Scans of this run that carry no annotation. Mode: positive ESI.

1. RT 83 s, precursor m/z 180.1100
- 171.084|100%
- 143.106|70%
- 125.097|48%
- 141.960|33%
- 155.038|28%
- 159.969|25%
- 107.084|24%
- 111.012|21%
- 115.006|21%
- 159.072|17%
- 127.052|16%
- 141.055|16%
- 145.016|15%
- 147.063|15%
- 100.036|15%
- 135.051|15%
- 97.971|14%
- 102.032|14%
- 141.019|13%
- 144.108|13%
- 170.063|13%
- 171.123|13%
- 161.097|13%
- 162.079|13%
- 144.908|12%
- 149.064|12%
- 154.984|12%
- 165.091|12%
- 159.034|12%
- 168.088|12%
- 173.215|12%
- 148.049|11%

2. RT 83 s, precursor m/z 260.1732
- 180.090|100%
- 143.107|27%
- 199.063|17%
- 171.084|14%
- 217.074|10%
- 155.038|8%
- 162.076|8%
- 243.025|7%
- 242.021|7%
- 213.075|6%
- 125.095|6%
- 245.067|6%
- 171.103|6%
- 181.052|6%
- 243.091|6%
- 137.027|5%
- 221.059|5%
- 109.038|5%
- 113.966|5%
- 141.022|5%
- 164.083|5%
- 166.024|5%
- 209.014|5%
- 235.084|5%
- 91.056|5%
- 119.047|5%
- 151.067|5%
- 180.013|5%
- 193.006|5%
- 241.044|5%
- 251.176|5%
- 105.032|4%
- 139.116|4%
- 159.032|4%
- 173.053|4%
- 230.224|4%

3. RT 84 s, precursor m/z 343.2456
- 183.099|100%
- 163.075|43%
- 105.033|12%
- 184.102|11%
- 164.078|6%

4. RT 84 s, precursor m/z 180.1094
- 171.085|100%
- 143.105|92%
- 173.081|39%
- 125.096|38%
- 141.959|37%
- 144.107|28%
- 162.080|23%
- 160.034|20%
- 168.096|20%
- 118.046|19%
- 127.052|19%
- 133.065|19%
- 165.083|19%
- 165.132|19%
- 159.970|18%
- 131.091|17%
- 176.219|17%
- 113.964|16%
- 123.015|16%
- 152.060|16%
- 159.090|16%
- 100.036|15%
- 108.994|15%
- 161.027|15%
- 178.068|15%
- 121.062|15%

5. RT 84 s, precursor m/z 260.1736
- 180.091|100%
- 143.107|31%
- 171.085|26%
- 243.031|23%
- 125.094|18%
- 245.068|16%
- 242.023|15%
- 199.061|12%
- 181.053|11%
- 219.032|11%
- 258.248|10%
- 227.053|9%
- 183.982|8%
- 214.032|8%
- 217.073|8%
- 172.086|7%
- 181.092|7%
- 241.203|7%
- 189.101|6%
- 235.086|6%
- 144.065|6%
- 207.104|6%
- 162.080|6%
- 182.080|6%
- 195.136|6%
- 227.230|6%
- 245.175|6%
- 153.052|5%
- 170.063|5%
- 244.033|5%
- 249.069|5%
- 127.005|5%
- 179.078|5%
- 183.059|5%
- 215.021|5%

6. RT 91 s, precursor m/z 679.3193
- 365.135|100%
- 337.104|67%
- 366.139|26%
- 367.133|11%
- 368.142|11%
- 338.110|10%
- 339.109|7%
- 527.037|5%
- 195.011|5%
- 338.157|5%
- 163.075|5%
- 474.056|5%
- 338.204|4%
- 358.881|4%
- 568.016|4%
- 496.816|4%
- 591.148|4%

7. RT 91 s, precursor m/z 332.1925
- 149.059|100%
- 105.033|41%
- 150.061|19%
- 199.072|5%
- 255.184|4%
- 191.102|4%
- 304.080|4%
- 225.080|4%
- 267.149|3%
- 303.090|3%
- 263.067|3%
- 129.034|3%
- 150.983|3%

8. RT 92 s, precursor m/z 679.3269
- 365.135|100%
- 337.104|66%
- 366.137|24%
- 338.105|15%
- 367.145|7%
- 339.113|5%
- 374.855|5%
- 211.106|4%
- 643.247|4%
- 432.041|4%
- 509.172|4%
- 567.614|4%
- 250.981|4%
- 305.076|4%
- 494.886|4%
- 651.558|4%
- 483.038|4%
- 164.076|3%
- 279.032|3%
- 368.141|3%
- 451.159|3%
- 467.078|3%
- 163.069|3%

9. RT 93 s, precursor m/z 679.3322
- 365.136|100%
- 337.105|51%
- 366.137|27%
- 338.106|9%
- 367.141|8%
- 335.226|4%
- 339.110|4%
- 372.971|3%

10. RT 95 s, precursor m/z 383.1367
- 225.112|100%
- 221.039|73%
- 169.085|60%
- 89.965|52%
- 270.059|52%
- 185.047|50%
- 145.047|44%
- 222.036|44%
- 223.041|44%
- 206.018|42%
- 141.093|40%
- 349.225|40%
- 138.016|37%
- 140.044|37%
- 183.094|37%
- 381.127|37%
- 181.082|35%
- 226.113|27%

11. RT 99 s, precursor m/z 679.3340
- 365.136|100%
- 337.103|80%
- 366.139|33%
- 338.106|20%
- 399.200|5%
- 181.055|5%
- 365.673|5%
- 367.132|4%
- 445.115|4%
- 525.181|4%
- 366.221|4%
- 387.106|4%
- 498.545|4%
- 167.069|4%
- 201.004|4%
- 311.045|4%
- 389.111|4%
- 591.133|4%
- 269.050|4%
- 283.022|4%
- 335.187|4%
- 336.919|4%
- 337.382|4%
- 602.967|4%
- 106.037|4%
- 215.018|4%
- 233.063|4%

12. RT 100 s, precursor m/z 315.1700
- 149.060|100%
- 105.033|18%
- 150.062|12%
- 181.084|9%
- 106.038|8%
- 227.107|6%
- 123.081|5%
- 270.098|4%
- 158.076|4%
- 223.116|4%
- 257.247|4%
- 177.088|4%
- 203.058|4%
- 217.066|4%
- 104.939|4%
- 138.053|3%
- 147.075|3%
- 149.020|3%
- 193.078|3%
- 229.035|3%
- 273.145|3%
- 295.191|3%
- 215.024|3%
- 230.892|3%
- 255.105|3%
- 247.081|3%
- 272.052|3%

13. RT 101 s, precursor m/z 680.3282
- 365.135|100%
- 337.103|49%
- 366.140|18%
- 338.107|10%
- 339.104|5%
- 191.053|4%
- 163.956|4%
- 213.011|4%
- 393.043|4%
- 452.054|4%
- 463.056|4%
- 508.095|4%
- 521.088|4%
- 421.122|3%
- 468.957|3%
- 574.035|3%
- 601.172|3%
- 652.090|3%
- 314.926|3%
- 365.194|3%
- 525.140|3%
- 527.973|3%
- 272.915|3%
- 340.116|3%
- 359.035|3%
- 381.093|3%

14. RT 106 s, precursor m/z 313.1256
- 149.059|100%
- 105.033|48%
- 106.036|11%
- 150.062|11%
- 151.037|11%
- 295.084|6%
- 247.100|6%
- 247.047|6%
- 209.063|5%
- 137.092|5%
- 249.069|5%
- 266.139|5%
- 283.028|5%
- 254.248|5%
- 271.089|5%
- 169.017|4%
- 207.135|4%
- 252.015|4%
- 109.027|4%
- 163.078|4%
- 189.865|4%
- 242.026|4%
- 261.959|4%
- 283.119|4%
- 299.139|4%
- 255.268|4%

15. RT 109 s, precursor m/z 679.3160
- 365.135|100%
- 337.103|50%
- 366.139|29%
- 455.129|5%
- 338.107|5%
- 511.147|5%
- 292.114|4%
- 368.938|4%
- 357.064|4%
- 452.055|4%
- 165.053|3%
- 249.902|3%
- 252.991|3%
- 363.176|3%
- 365.198|3%
- 676.280|3%
- 365.852|3%
- 183.027|3%
- 339.042|3%
- 346.966|3%
- 393.141|3%
- 435.926|3%
- 581.980|3%

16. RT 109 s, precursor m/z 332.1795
- 149.059|100%
- 105.032|33%
- 150.059|21%
- 106.037|10%
- 272.958|7%
- 135.015|6%
- 249.044|5%
- 184.101|4%
- 212.973|4%
- 225.074|4%
- 151.093|4%
- 151.065|4%
- 219.961|4%
- 182.070|4%
- 222.083|4%
- 237.093|4%
- 330.248|4%
- 234.084|4%
- 240.081|4%
- 290.042|4%

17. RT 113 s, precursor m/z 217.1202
- 144.080|100%
- 145.082|21%
- 115.055|16%
- 188.070|12%
- 209.851|11%
- 173.081|10%
- 143.074|9%
- 215.091|9%
- 108.092|8%
- 117.051|8%
- 192.954|8%
- 105.067|8%
- 128.057|8%
- 130.064|8%
- 195.047|7%
- 91.052|7%
- 105.034|7%
- 137.072|7%
- 171.093|7%
- 173.027|7%
- 199.072|7%
- 132.081|6%
- 173.105|6%
- 215.062|6%
- 97.101|6%
- 127.054|6%
- 129.041|6%
- 137.134|6%
- 143.105|6%
- 155.106|6%
- 215.024|6%
- 157.090|5%
- 155.062|4%

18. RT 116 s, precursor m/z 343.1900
- 163.075|100%
- 105.033|30%
- 164.079|14%
- 259.130|5%
- 158.093|4%
- 181.047|4%
- 182.054|4%
- 239.053|4%
- 257.049|4%
- 141.119|4%
- 142.979|4%
- 147.032|4%
- 227.131|4%
- 242.117|4%
- 327.184|4%
- 195.042|3%
- 259.058|3%
- 264.019|3%
- 341.151|3%
- 106.036|3%
- 173.087|3%
- 247.084|3%
- 249.054|3%
- 267.065|3%
- 288.098|3%
- 149.134|3%
- 159.027|3%
- 170.050|3%
- 235.992|3%
- 240.100|3%
- 257.126|3%
- 329.180|3%

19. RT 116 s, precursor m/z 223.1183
- 145.016|100%
- 159.961|100%
- 197.126|100%
- 172.081|96%
- 180.045|96%
- 149.098|92%
- 186.114|92%
- 119.084|89%
- 123.112|89%
- 131.104|89%
- 175.112|89%
- 180.104|81%
- 198.957|81%
- 201.057|81%
- 207.012|81%
- 132.051|77%
- 137.134|77%
- 198.130|77%
- 131.061|73%
- 134.092|73%
- 137.062|73%
- 165.086|73%
- 169.118|73%
- 205.086|69%
- 207.141|65%
- 105.034|54%
- 207.102|50%

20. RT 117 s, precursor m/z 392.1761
- 303.085|100%
- 304.088|25%
- 123.041|13%
- 151.040|11%
- 152.042|6%
- 225.065|5%
- 267.055|5%
- 189.055|4%
- 99.008|4%
- 197.050|4%
- 305.090|4%
- 330.172|4%
- 96.011|4%
- 105.036|4%
- 115.006|4%
- 119.091|4%
- 137.060|4%
- 284.100|4%
- 335.075|4%
- 142.100|4%
- 153.062|4%
- 165.058|4%
- 193.085|4%
- 308.136|4%
- 132.101|4%
- 133.060|4%
- 219.160|4%
- 223.088|4%
- 250.075|4%
- 262.117|4%
- 273.044|4%
- 119.054|3%
- 139.037|3%
- 147.043|3%
- 170.074|3%
- 172.139|3%

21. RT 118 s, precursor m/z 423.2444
- 291.087|100%
- 223.094|88%
- 225.109|69%
- 139.039|45%
- 123.042|39%
- 140.043|22%
- 226.111|17%
- 119.045|10%
- 305.670|8%
- 221.085|7%
- 136.061|7%
- 103.055|7%
- 165.055|7%
- 164.043|7%
- 166.055|7%
- 169.051|7%
- 292.088|7%
- 111.001|6%
- 154.020|6%
- 207.064|6%
- 406.114|6%
- 111.043|6%
- 148.041|6%
- 225.071|6%
- 150.063|6%
- 159.042|6%
- 167.069|6%
- 170.048|6%
- 224.096|6%
- 268.047|6%
- 291.049|6%
- 317.068|6%
- 333.105|6%
- 375.968|6%
- 399.025|6%
- 134.069|6%

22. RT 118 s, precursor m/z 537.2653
- 337.104|100%
- 225.109|19%
- 338.108|18%
- 365.136|12%
- 252.789|10%
- 518.297|5%
- 339.135|5%
- 476.250|5%
- 187.005|5%
- 242.091|5%
- 278.073|5%
- 424.664|5%
- 447.993|5%
- 167.102|5%
- 298.126|5%
- 339.105|5%
- 141.017|4%
- 349.865|4%
- 227.107|4%
- 291.089|4%
- 363.123|4%
- 193.103|4%
- 282.978|4%
- 491.085|4%
- 142.070|4%
- 225.044|4%
- 226.112|4%
- 280.153|4%
- 313.158|4%
- 319.129|4%
- 336.114|4%
- 517.171|4%
- 223.094|4%

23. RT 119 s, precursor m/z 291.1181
- 139.038|100%
- 123.043|70%
- 165.054|34%
- 207.064|25%
- 147.043|19%
- 249.077|14%
- 105.030|13%
- 151.038|10%
- 115.053|9%
- 208.065|9%
- 111.039|7%
- 121.026|7%
- 124.046|7%
- 166.059|7%
- 143.048|7%
- 233.066|6%
- 273.073|6%
- 141.036|6%
- 253.017|6%
- 140.038|6%
- 161.057|5%
- 125.048|5%
- 195.027|5%
- 225.041|5%
- 249.057|5%
- 231.055|4%
- 240.044|4%
- 91.054|4%
- 148.044|4%
- 133.026|4%
- 192.046|4%
- 196.798|4%
- 209.071|4%
- 215.091|4%
- 179.071|4%
- 180.077|4%

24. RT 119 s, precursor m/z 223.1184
- 177.090|100%
- 205.083|97%
- 131.048|82%
- 182.994|79%
- 204.094|71%
- 172.013|68%
- 207.061|68%
- 195.104|66%
- 109.066|63%
- 145.062|61%
- 176.837|61%
- 146.074|58%
- 159.966|58%
- 161.100|58%
- 185.049|58%
- 92.059|55%
- 134.069|55%
- 135.086|55%
- 178.090|55%
- 105.024|53%
- 163.074|53%
- 165.088|53%
- 181.082|53%
- 207.099|53%
- 91.050|50%
- 169.046|50%
- 221.107|50%
- 168.107|47%

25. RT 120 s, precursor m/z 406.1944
- 303.086|100%
- 304.088|31%
- 104.068|15%
- 123.045|10%
- 305.091|10%
- 151.039|9%
- 267.071|7%
- 173.061|7%
- 272.092|7%
- 261.081|7%
- 307.132|7%
- 342.249|6%
- 167.069|6%
- 150.983|6%
- 170.193|6%
- 234.081|6%
- 271.161|6%
- 109.024|5%
- 200.998|5%
- 209.074|5%
- 220.085|5%
- 223.093|5%
- 311.089|5%
- 107.047|5%
- 133.063|5%
- 136.075|5%
- 189.052|5%
- 208.127|5%
- 256.988|5%
- 285.042|5%
- 391.314|5%
- 105.033|5%
- 114.981|5%
- 153.054|5%
- 254.090|5%
- 255.029|5%

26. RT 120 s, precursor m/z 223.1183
- 128.063|100%
- 210.030|71%
- 108.088|66%
- 110.953|61%
- 151.039|61%
- 177.019|61%
- 98.910|59%
- 117.077|56%
- 221.083|56%
- 200.978|54%
- 105.065|51%
- 185.060|51%
- 205.080|51%
- 150.073|49%
- 167.061|49%
- 181.087|49%
- 177.091|46%

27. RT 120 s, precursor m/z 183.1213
- 165.090|100%
- 125.059|80%
- 137.095|78%
- 123.081|37%
- 141.092|29%
- 181.087|27%
- 155.104|26%
- 99.044|25%
- 119.089|25%
- 147.079|19%
- 91.053|17%
- 95.085|15%
- 113.056|14%
- 97.064|13%
- 97.969|11%
- 166.094|10%
- 109.102|10%
- 93.073|9%
- 99.988|9%
- 137.946|9%
- 113.967|9%
- 131.083|9%
- 139.038|9%
- 160.031|9%
- 91.965|8%
- 105.072|8%
- 108.084|8%
- 126.061|8%
- 149.097|8%
- 114.066|8%
- 138.097|8%
- 149.055|8%
- 107.082|8%
- 169.088|8%
- 148.085|7%
- 95.045|7%

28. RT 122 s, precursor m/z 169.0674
- 141.054|100%
- 109.028|26%
- 126.029|23%
- 142.057|14%
- 111.007|12%
- 154.025|10%
- 109.064|8%
- 98.036|5%
- 151.074|4%
- 111.045|4%
- 167.109|4%
- 124.014|4%
- 139.044|4%
- 153.016|4%
- 112.013|3%
- 107.087|3%
- 126.077|3%
- 145.059|3%

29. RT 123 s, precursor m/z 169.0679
- 141.054|100%
- 111.008|26%
- 126.032|22%
- 109.028|20%
- 125.058|15%
- 142.057|11%
- 151.040|9%
- 154.026|7%
- 111.044|6%
- 126.060|4%
- 167.068|4%
- 153.092|4%
- 121.026|4%
- 123.042|4%
- 109.064|4%
- 140.058|4%
- 149.023|4%
- 152.107|4%
- 98.038|3%
- 110.011|3%
- 110.030|3%
- 128.036|3%
- 138.039|3%
- 125.986|3%
- 148.080|3%
- 117.071|3%
- 132.019|3%

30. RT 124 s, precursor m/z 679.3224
- 365.136|100%
- 337.104|47%
- 366.139|24%
- 338.107|13%
- 532.148|6%
- 149.062|4%
- 533.534|4%
- 110.063|4%
- 297.080|4%
- 335.217|4%
- 365.058|4%
- 98.979|3%
- 114.057|3%
- 203.087|3%
- 275.088|3%
- 522.138|3%
- 677.801|3%
- 99.078|3%
- 194.079|3%
- 259.080|3%
- 319.143|3%
- 323.162|3%
- 435.134|3%
- 542.073|3%
- 121.060|3%
- 253.042|3%
- 254.039|3%
- 267.048|3%
- 307.069|3%
- 367.139|3%
- 415.139|3%
- 459.150|3%
- 515.842|3%

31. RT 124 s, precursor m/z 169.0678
- 141.054|100%
- 109.028|20%
- 126.030|16%
- 111.006|9%
- 125.059|9%
- 142.057|7%
- 111.044|5%
- 154.026|4%
- 93.032|4%
- 167.069|4%
- 151.037|3%
- 151.074|3%

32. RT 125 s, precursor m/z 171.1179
- 169.050|100%
- 141.053|93%
- 109.029|21%
- 153.089|20%
- 129.036|19%
- 126.030|17%
- 169.089|16%
- 123.043|15%
- 142.058|15%
- 127.039|13%
- 125.057|12%
- 152.101|12%
- 109.065|11%
- 168.795|11%
- 147.044|10%
- 114.042|10%
- 93.036|9%
- 118.073|9%
- 121.052|9%
- 126.054|9%
- 138.044|9%
- 125.094|9%
- 154.027|9%
- 107.088|9%
- 148.032|9%
- 158.081|9%
- 141.015|8%
- 153.956|8%
- 155.068|8%
- 158.051|8%
- 99.006|8%
- 110.030|8%
- 112.047|8%
- 132.980|8%
- 105.073|7%
- 109.103|7%

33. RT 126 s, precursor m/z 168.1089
- 149.116|100%
- 117.092|21%
- 131.107|16%
- 150.121|14%
- 109.028|7%
- 123.043|7%
- 132.063|6%
- 139.076|6%
- 152.106|6%
- 125.985|6%
- 111.006|5%
- 150.092|4%
- 154.027|4%
- 93.067|4%
- 165.042|4%
- 110.067|3%
- 121.052|3%
- 135.082|3%
- 151.039|3%
- 95.989|3%
- 98.957|3%
- 112.045|3%
- 148.073|3%
- 148.882|3%
- 151.120|3%
- 107.049|3%
- 122.035|3%
- 134.041|3%
- 152.126|3%
- 159.072|3%

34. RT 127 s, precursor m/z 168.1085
- 149.116|100%
- 117.090|17%
- 131.106|15%
- 118.091|11%
- 141.090|10%
- 132.066|10%
- 121.052|10%
- 126.036|9%
- 150.121|9%
- 97.030|8%
- 97.066|8%
- 150.034|8%
- 124.047|8%
- 148.070|7%
- 95.084|7%
- 106.058|7%
- 122.037|7%
- 125.988|7%
- 146.023|7%
- 113.070|6%
- 127.072|6%
- 151.125|6%
- 111.009|6%
- 132.111|6%
- 153.091|6%
- 96.091|6%
- 133.110|6%
- 155.103|6%
- 74.878|6%
- 117.071|6%
- 125.092|6%
- 99.048|5%
- 115.008|5%
- 121.025|5%
- 127.030|5%
- 141.053|5%

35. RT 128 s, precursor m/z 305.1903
- 137.059|100%
- 94.041|13%
- 122.035|11%
- 138.062|8%
- 273.109|7%
- 155.032|6%
- 197.058|5%
- 241.083|5%
- 303.117|5%
- 153.067|5%
- 253.084|4%
- 152.060|4%
- 285.115|4%
- 219.030|4%
- 232.053|3%
- 223.089|3%

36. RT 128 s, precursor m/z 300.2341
- 137.059|100%
- 122.037|20%
- 273.110|15%
- 94.039|10%
- 241.094|8%
- 152.065|6%
- 169.063|6%
- 283.174|6%
- 231.051|5%
- 163.074|4%
- 192.024|4%
- 151.069|4%
- 263.106|4%
- 171.964|4%
- 203.075|4%
- 207.047|4%
- 215.053|4%
- 95.130|3%
- 98.971|3%
- 149.064|3%
- 237.101|3%
- 285.281|3%
- 109.064|3%
- 121.063|3%
- 127.072|3%
- 233.102|3%
- 269.076|3%
- 270.020|3%
- 119.047|3%
- 133.087|3%
- 138.065|3%
- 151.037|3%
- 153.073|3%
- 165.073|3%
- 167.079|3%
- 213.092|3%

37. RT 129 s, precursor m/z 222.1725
- 136.110|100%
- 196.048|35%
- 121.052|22%
- 176.045|21%
- 160.989|19%
- 167.035|19%
- 187.111|19%
- 105.027|18%
- 189.052|18%
- 194.085|18%
- 168.037|17%
- 136.084|17%
- 145.028|17%
- 165.994|17%
- 123.081|16%
- 150.978|16%
- 124.990|15%
- 93.049|14%
- 137.057|14%
- 138.093|14%
- 161.057|14%
- 169.015|14%
- 173.084|14%
- 195.106|14%
- 204.062|14%
- 147.082|14%
- 177.056|14%
- 192.030|14%
- 194.975|14%
- 203.137|14%
- 205.123|14%
- 215.021|14%
- 207.105|10%

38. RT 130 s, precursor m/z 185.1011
- 153.054|100%
- 154.060|35%
- 125.059|28%
- 170.056|10%
- 110.037|9%
- 139.037|6%
- 165.091|5%
- 127.038|4%
- 155.066|4%
- 123.043|4%
- 169.047|3%

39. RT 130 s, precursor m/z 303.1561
- 137.059|100%
- 138.061|13%
- 122.035|12%
- 153.068|9%
- 94.041|8%
- 241.088|7%
- 273.113|6%
- 152.064|5%
- 181.061|5%
- 285.113|4%
- 198.067|3%
- 274.116|3%
- 132.975|3%
- 169.065|3%
- 284.972|3%
- 113.057|3%
- 155.075|3%
- 248.167|3%
- 171.076|3%

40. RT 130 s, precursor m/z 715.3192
- 369.115|100%
- 185.081|20%
- 370.121|16%
- 347.133|11%
- 366.135|10%
- 187.083|4%
- 365.142|4%
- 546.154|4%
- 153.051|4%
- 373.029|4%
- 186.084|4%
- 414.179|4%
- 688.302|4%
- 399.204|4%
- 643.630|4%
- 261.055|4%
- 442.092|4%
- 298.033|3%
- 365.096|3%
- 400.074|3%
- 525.149|3%
- 539.168|3%
- 245.203|3%
- 281.048|3%
- 295.015|3%
- 295.065|3%
- 310.038|3%
- 400.193|3%
- 125.061|3%
- 160.996|3%
- 234.038|3%
- 315.756|3%
- 337.061|3%
- 350.140|3%
- 371.120|3%
- 380.108|3%

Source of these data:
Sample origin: Homo sapiens
Mass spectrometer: maXis
Study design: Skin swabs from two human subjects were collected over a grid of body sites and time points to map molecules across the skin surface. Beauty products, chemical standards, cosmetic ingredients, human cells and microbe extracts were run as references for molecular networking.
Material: skin swab
Study: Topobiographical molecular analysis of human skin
